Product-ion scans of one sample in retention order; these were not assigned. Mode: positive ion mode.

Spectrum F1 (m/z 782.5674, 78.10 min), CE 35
271.1286 <25>
405.4151 <21>
435.1047 <18>
437.1078 <38>
481.2740 <14>
502.4306 <34>
504.3047 <21>
519.1985 <64>
520.1747 <41>
545.3099 <30>
571.2650 <31>
573.6214 <16>
583.6460 <18>
593.2277 <40>
595.4682 <20>
601.2265 <16>
601.9724 <20>
635.2309 <17>
647.1306 <39>
649.1171 <37>
651.1108 <100>
665.3516 <16>
695.1672 <17>
739.5612 <46>
748.1712 <30>
751.2682 <14>
765.3575 <71>
766.2708 <27>

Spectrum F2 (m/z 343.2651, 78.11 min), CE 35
307.2677 <4>
314.3668 <2>
325.2180 <100>

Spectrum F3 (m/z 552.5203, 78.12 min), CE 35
208.1084 <14>
259.9879 <14>
306.9595 <27>
324.8885 <19>
345.2706 <53>
353.9211 <21>
366.8599 <15>
395.1125 <20>
402.2471 <14>
405.1179 <18>
414.1013 <17>
426.4459 <14>
427.0739 <15>
436.2670 <15>
450.1085 <22>
464.4229 <29>
470.1509 <31>
488.4852 <39>
492.3594 <42>
494.2844 <43>
495.1758 <12>
508.1263 <20>
511.3024 <100>
516.3291 <27>
520.4729 <89>
534.1680 <100>
535.7093 <12>
537.5623 <12>

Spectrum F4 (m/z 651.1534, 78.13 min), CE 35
271.0404 <100>
403.1169 <3>
433.0718 <6>
475.1027 <3>
501.1702 <3>
519.1277 <61>
565.1063 <5>

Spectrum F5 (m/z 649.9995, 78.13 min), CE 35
251.0524 <13>
271.1155 <100>
272.1672 <12>
347.3639 <14>
385.0171 <21>
389.1405 <20>
399.1058 <23>
417.2773 <19>
425.7817 <13>
431.7002 <18>
442.0682 <15>
445.0751 <14>
461.2266 <16>
464.4549 <15>
469.0101 <13>
475.2867 <35>
530.5898 <15>
533.5604 <15>
537.6145 <26>
565.1259 <13>
580.0263 <20>
589.6275 <19>
591.3527 <19>
603.2519 <24>
604.2515 <16>
619.0458 <12>
631.0982 <61>
631.8896 <18>

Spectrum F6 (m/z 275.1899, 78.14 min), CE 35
145.0052 <100>
162.9686 <64>
257.1520 <37>

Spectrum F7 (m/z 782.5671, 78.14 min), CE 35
271.3241 <65>
286.7582 <27>
301.2241 <18>
317.2019 <21>
353.0912 <24>
403.3345 <26>
418.4319 <82>
419.0680 <19>
421.0895 <27>
477.0868 <24>
483.4594 <18>
510.1663 <36>
519.0573 <35>
566.1069 <18>
586.9400 <18>
604.4419 <44>
611.1652 <39>
643.8756 <34>
650.9391 <100>
669.3548 <36>
677.5134 <35>
681.6135 <25>
707.3462 <19>
723.6564 <35>
742.3331 <25>
751.3515 <35>
765.1525 <61>
769.1374 <26>

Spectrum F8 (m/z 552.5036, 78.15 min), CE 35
212.1441 <14>
225.1463 <27>
257.1791 <17>
340.0621 <18>
345.1439 <31>
352.1840 <19>
364.0845 <15>
366.3995 <12>
368.4116 <17>
371.8297 <14>
380.1172 <30>
385.0221 <13>
450.5233 <19>
457.3394 <18>
461.2111 <20>
463.3244 <35>
465.3959 <28>
480.3318 <27>
488.5367 <16>
490.2113 <12>
504.1279 <22>
511.1942 <100>
517.0195 <15>
520.1683 <38>
530.2044 <12>
533.5488 <12>
534.4539 <84>
535.3155 <71>

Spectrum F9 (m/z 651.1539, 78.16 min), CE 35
271.1138 <100>
403.1628 <2>
433.0180 <4>
475.1812 <4>
519.0933 <64>
565.0762 <4>

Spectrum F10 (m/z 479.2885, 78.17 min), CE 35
337.2916 <28>
339.3724 <100>
463.2013 <9>

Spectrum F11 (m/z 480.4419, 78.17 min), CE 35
337.4204 <15>
338.3207 <100>
462.1569 <5>

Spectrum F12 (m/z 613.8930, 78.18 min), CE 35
293.2265 <4>
351.0931 <3>
353.1444 <100>
354.0421 <8>
355.1520 <2>
363.2868 <3>
367.2227 <2>
483.7435 <3>
552.6761 <2>
553.3865 <3>
556.2249 <2>
567.7336 <3>
573.3802 <2>
595.4332 <6>
604.2068 <4>

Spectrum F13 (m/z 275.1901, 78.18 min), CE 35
145.0052 <100>
163.0430 <77>
257.1790 <41>

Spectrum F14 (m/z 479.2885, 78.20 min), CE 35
337.3329 <24>
339.3082 <100>
463.2095 <9>

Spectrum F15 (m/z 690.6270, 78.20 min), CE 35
224.2261 <19>
250.8376 <8>
270.3294 <9>
271.1020 <18>
284.0961 <6>
327.3308 <13>
355.3447 <16>
396.3698 <7>
411.2702 <7>
465.5236 <53>
466.3765 <100>
467.3092 <6>
491.2155 <11>
501.2621 <13>
507.3638 <6>
528.3640 <13>
534.2646 <6>
544.6190 <15>
547.2690 <6>
573.7279 <8>
591.3303 <10>
603.8625 <8>
622.4073 <22>
654.8491 <38>
659.1852 <30>
672.4579 <21>
673.4487 <9>
675.9610 <10>

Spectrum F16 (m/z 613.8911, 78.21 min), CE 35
204.9747 <3>
353.1399 <100>
354.0373 <6>
401.2843 <2>
421.1199 <2>
426.9501 <5>
471.7561 <3>
483.1982 <4>
551.8218 <2>
553.3578 <5>
567.4921 <3>
581.5733 <3>
595.1840 <4>
596.0264 <7>

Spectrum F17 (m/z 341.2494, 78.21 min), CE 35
108.9428 <2>
121.0119 <4>
135.1390 <4>
149.0186 <4>
160.9431 <2>
217.1877 <3>
231.1817 <2>
245.1120 <2>
247.2436 <5>
299.0594 <3>
305.2984 <3>
323.2693 <100>

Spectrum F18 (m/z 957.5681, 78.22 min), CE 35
293.0690 <7>
337.3625 <77>
354.3197 <9>
360.0580 <5>
361.1802 <21>
374.9145 <5>
389.1666 <6>
479.2754 <100>
507.3278 <9>
639.7950 <13>
705.4605 <5>
723.5709 <16>
737.3787 <8>
749.2332 <10>
795.4413 <38>
799.6435 <6>
835.1578 <10>
897.5244 <36>
911.7774 <34>
925.7120 <11>

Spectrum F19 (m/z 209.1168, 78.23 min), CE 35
168.0198 <34>
177.0246 <7>
181.0939 <10>
194.0228 <100>

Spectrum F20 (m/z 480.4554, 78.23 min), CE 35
338.2946 <100>
462.2181 <5>

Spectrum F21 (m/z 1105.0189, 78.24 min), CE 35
454.1755 <31>
540.7776 <58>
557.2821 <28>
672.1580 <31>
758.7125 <68>
765.9691 <31>
812.6239 <37>
866.5337 <39>
960.3728 <100>
1077.4661 <52>

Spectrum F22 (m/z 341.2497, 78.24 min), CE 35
109.0156 <2>
121.0497 <3>
135.0955 <3>
149.0858 <4>
161.0325 <2>
173.1005 <2>
191.0793 <2>
245.1266 <2>
247.2868 <4>
299.2783 <3>
305.2442 <4>
313.2185 <2>
323.2151 <100>

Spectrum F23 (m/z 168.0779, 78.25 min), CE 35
152.9818 <100>

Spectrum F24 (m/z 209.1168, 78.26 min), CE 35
168.0504 <36>
177.1331 <9>
181.1025 <10>
194.0601 <100>

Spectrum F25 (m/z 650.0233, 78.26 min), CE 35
271.1101 <100>
298.9423 <8>
307.1049 <8>
313.0967 <8>
340.2961 <8>
389.7356 <11>
391.3242 <12>
397.1785 <9>
407.2559 <14>
435.4475 <7>
443.1827 <10>
447.4873 <8>
461.2382 <9>
487.4802 <28>
493.7136 <9>
503.1456 <8>
518.3759 <8>
529.4413 <23>
531.1465 <9>
567.1942 <10>
586.8946 <8>
589.2437 <12>
593.4481 <8>
613.3263 <22>
617.4186 <14>
629.5376 <16>
631.4278 <87>
632.2397 <29>

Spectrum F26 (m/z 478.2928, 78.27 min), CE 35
249.1773 <2>
337.3777 <100>
460.2948 <11>

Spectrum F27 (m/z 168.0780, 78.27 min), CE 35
152.9569 <100>

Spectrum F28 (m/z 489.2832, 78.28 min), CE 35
146.9661 <8>
159.0925 <3>
187.0845 <3>
208.9733 <2>
215.1581 <10>
221.1379 <2>
233.2119 <15>
235.1435 <11>
251.1304 <9>
269.0581 <5>
281.2088 <5>
289.3187 <11>
307.2593 <15>
325.3320 <100>
327.3398 <2>
353.2076 <3>
361.2343 <2>
415.1042 <3>
440.4030 <3>
443.2720 <3>
457.4252 <2>
471.2995 <39>

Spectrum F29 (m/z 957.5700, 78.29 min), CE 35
337.3276 <58>
479.1609 <100>
482.8317 <4>
571.0708 <5>
573.1578 <4>
705.4811 <2>
795.6061 <7>
827.3912 <3>
855.2055 <4>
859.3021 <3>
899.2137 <3>
921.5421 <4>
937.1221 <4>

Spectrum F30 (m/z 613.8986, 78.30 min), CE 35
279.1498 <3>
283.2045 <2>
293.2744 <3>
314.1204 <4>
327.2591 <3>
329.1060 <3>
353.1661 <100>
354.1254 <10>
367.1312 <8>
381.3465 <3>
421.8428 <2>
423.1576 <3>
439.1973 <4>
496.9844 <4>
509.5353 <4>
518.2797 <3>
524.3455 <4>
539.5134 <4>
542.6049 <3>
548.2054 <3>
551.6804 <6>
553.6605 <8>
555.3061 <3>
569.2667 <3>
583.2382 <5>
595.0853 <11>
595.7579 <4>
596.5412 <10>

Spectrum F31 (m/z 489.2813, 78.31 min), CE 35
147.0801 <6>
159.1561 <4>
164.9325 <3>
215.1904 <15>
233.2343 <24>
251.1176 <7>
253.0493 <3>
269.1318 <5>
271.2376 <5>
277.1975 <5>
283.0230 <3>
289.2785 <13>
301.1169 <3>
307.3731 <11>
325.2963 <100>
349.6910 <3>
371.1844 <3>
385.2556 <4>
393.2091 <3>
401.3181 <9>
403.1328 <4>
411.1652 <3>
415.2038 <4>
431.3430 <6>
436.0769 <3>
445.3835 <6>
457.2110 <3>
471.2758 <50>

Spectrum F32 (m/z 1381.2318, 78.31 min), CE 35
578.0532 <29>
1111.5820 <96>
1161.6914 <100>
1284.0939 <38>

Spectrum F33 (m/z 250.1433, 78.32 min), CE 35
96.0568 <21>
122.8447 <9>
124.0280 <11>
154.0306 <12>
174.0039 <38>
180.1459 <14>
189.0299 <11>
189.8863 <29>
191.2111 <12>
204.0580 <25>
205.0817 <13>
207.9900 <8>
209.0230 <9>
210.0025 <16>
217.1254 <12>
220.0534 <7>
220.9711 <6>
222.0758 <76>
232.0332 <100>
234.9896 <26>

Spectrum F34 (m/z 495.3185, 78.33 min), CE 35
185.0274 <30>
435.1985 <3>
477.3815 <100>

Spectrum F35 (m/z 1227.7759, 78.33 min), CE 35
885.4122 <86>
1047.4470 <100>
1196.4961 <41>

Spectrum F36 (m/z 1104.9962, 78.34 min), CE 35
613.1696 <51>
661.3376 <46>
732.0122 <41>
799.4219 <33>
908.0261 <100>
918.7772 <36>
942.4214 <21>
953.4894 <46>

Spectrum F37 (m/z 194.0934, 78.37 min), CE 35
101.9654 <3>
116.0361 <11>
118.9787 <2>
129.9750 <7>
130.9742 <8>
131.9727 <4>
132.9690 <40>
134.0123 <17>
144.0975 <14>
147.0314 <31>
151.0065 <4>
161.0063 <26>
162.0660 <31>
163.0781 <93>
164.9856 <68>
175.0951 <3>
176.8853 <7>
179.0339 <100>

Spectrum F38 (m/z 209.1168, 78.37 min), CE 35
121.9329 <4>
150.0988 <5>
163.0964 <3>
167.0712 <2>
168.0091 <44>
168.9605 <99>
177.1632 <5>
178.0212 <12>
179.0106 <7>
180.1229 <3>
181.1351 <18>
182.0925 <41>
194.0015 <14>
195.0508 <100>

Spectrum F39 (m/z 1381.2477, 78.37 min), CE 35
850.3483 <37>
894.4675 <32>
901.4464 <18>
940.7777 <54>
1212.5288 <18>
1218.7388 <47>
1260.4360 <100>

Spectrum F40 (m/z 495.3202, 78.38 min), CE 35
185.0069 <37>
435.3276 <3>
477.2894 <100>

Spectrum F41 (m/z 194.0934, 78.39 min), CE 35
101.9186 <3>
116.0193 <12>
119.0616 <3>
129.9696 <7>
131.0504 <8>
131.9456 <4>
132.9864 <43>
134.0943 <17>
144.0746 <13>
146.9772 <34>
151.0272 <5>
161.0174 <27>
162.1027 <35>
163.0053 <97>
164.9398 <71>
175.0271 <3>
177.0263 <7>
178.9632 <100>

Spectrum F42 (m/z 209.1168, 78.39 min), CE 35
121.0699 <2>
122.0256 <3>
150.0206 <4>
163.0783 <2>
168.0342 <38>
169.0422 <94>
177.0539 <4>
178.0238 <14>
179.1525 <5>
180.0750 <2>
181.0181 <13>
182.0739 <38>
193.9818 <14>
195.1264 <100>

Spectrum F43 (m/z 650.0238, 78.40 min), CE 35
225.1803 <27>
255.1466 <27>
271.0776 <86>
278.0293 <41>
281.0149 <68>
349.0895 <35>
387.2100 <94>
391.0921 <29>
441.0701 <38>
455.2529 <38>
459.3879 <27>
475.1898 <63>
477.1164 <33>
487.4714 <51>
514.8444 <26>
517.3595 <39>
519.4079 <26>
560.4591 <31>
564.2344 <27>
567.4833 <75>
575.0390 <28>
585.2924 <30>
589.3437 <34>
604.3144 <26>
613.3791 <57>
627.8404 <50>
631.1387 <100>
631.7546 <50>

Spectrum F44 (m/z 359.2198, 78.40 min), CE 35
106.0438 <5>
249.1152 <2>
303.3403 <3>
313.1234 <3>
314.2584 <7>
340.4083 <100>
341.3568 <49>

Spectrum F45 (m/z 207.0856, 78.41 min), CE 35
95.0588 <3>
104.9074 <2>
119.1065 <3>
129.0528 <5>
133.0229 <5>
137.0470 <4>
146.8935 <3>
149.1737 <6>
151.0693 <10>
161.0520 <11>
164.0993 <3>
164.9917 <6>
175.1036 <26>
176.1135 <100>
176.9522 <27>
179.0100 <49>
189.0922 <37>
191.0088 <9>
192.0965 <29>
199.9288 <20>

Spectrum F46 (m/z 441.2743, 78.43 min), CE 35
253.1650 <2>
283.1774 <2>
295.2987 <3>
299.2771 <73>
315.3771 <3>
368.0911 <2>
379.2366 <3>
395.1701 <4>
413.4578 <3>
423.1841 <100>

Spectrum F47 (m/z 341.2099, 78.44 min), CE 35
121.1053 <3>
135.1016 <3>
149.0541 <19>
175.0790 <3>
177.1380 <5>
191.1228 <6>
197.1182 <2>
203.1444 <2>
217.1451 <4>
231.0693 <3>
243.1714 <19>
245.0518 <3>
247.2836 <4>
267.2361 <3>
281.2976 <2>
283.1720 <2>
285.1332 <4>
299.2277 <3>
305.3533 <4>
323.1770 <100>

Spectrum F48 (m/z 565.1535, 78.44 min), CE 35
271.0613 <100>
403.0975 <4>
433.0035 <40>
547.2745 <8>

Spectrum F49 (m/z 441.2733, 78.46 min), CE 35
253.2856 <3>
299.2620 <58>
311.0646 <2>
349.8148 <3>
365.3622 <3>
379.2652 <5>
383.3764 <3>
395.2705 <3>
423.1733 <100>
431.9530 <2>

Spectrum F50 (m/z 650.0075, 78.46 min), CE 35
205.0733 <19>
212.8984 <17>
268.8723 <16>
271.0671 <98>
287.2901 <17>
295.0426 <15>
307.2747 <20>
338.0283 <18>
421.3292 <24>
475.4099 <56>
491.2012 <16>
518.0654 <44>
522.7771 <24>
536.4144 <19>
558.4971 <31>
561.5352 <16>
567.4048 <58>
587.3438 <22>
589.3412 <48>
591.4878 <22>
603.6891 <22>
604.3996 <21>
613.3995 <20>
617.2253 <31>
620.3169 <15>
631.3721 <100>
632.3841 <43>
640.4975 <23>

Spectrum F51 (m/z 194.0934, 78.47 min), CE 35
103.0544 <4>
115.9771 <3>
117.0687 <9>
120.0921 <3>
130.0475 <2>
131.0061 <10>
131.9708 <10>
133.1114 <19>
133.9940 <38>
135.0564 <17>
138.0848 <10>
144.0123 <3>
145.0442 <16>
147.0629 <7>
147.9768 <31>
150.9964 <2>
152.0210 <4>
160.9565 <4>
161.9845 <31>
163.0318 <42>
164.0880 <92>
165.0107 <17>
166.0042 <66>
176.0311 <3>
177.0059 <4>
178.0833 <8>
179.1713 <17>
180.0147 <100>

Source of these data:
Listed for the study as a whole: Petroselinum crispum, blank sample
Mass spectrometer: LTQ-FT (Thermo Fisher Scientific)
This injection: treatment: greenhouse grown, 15N labeled; organism: Petroselinum crispum; tissue: shoot; cultivar: Paramount
Study: LC-MS analysis of parsley
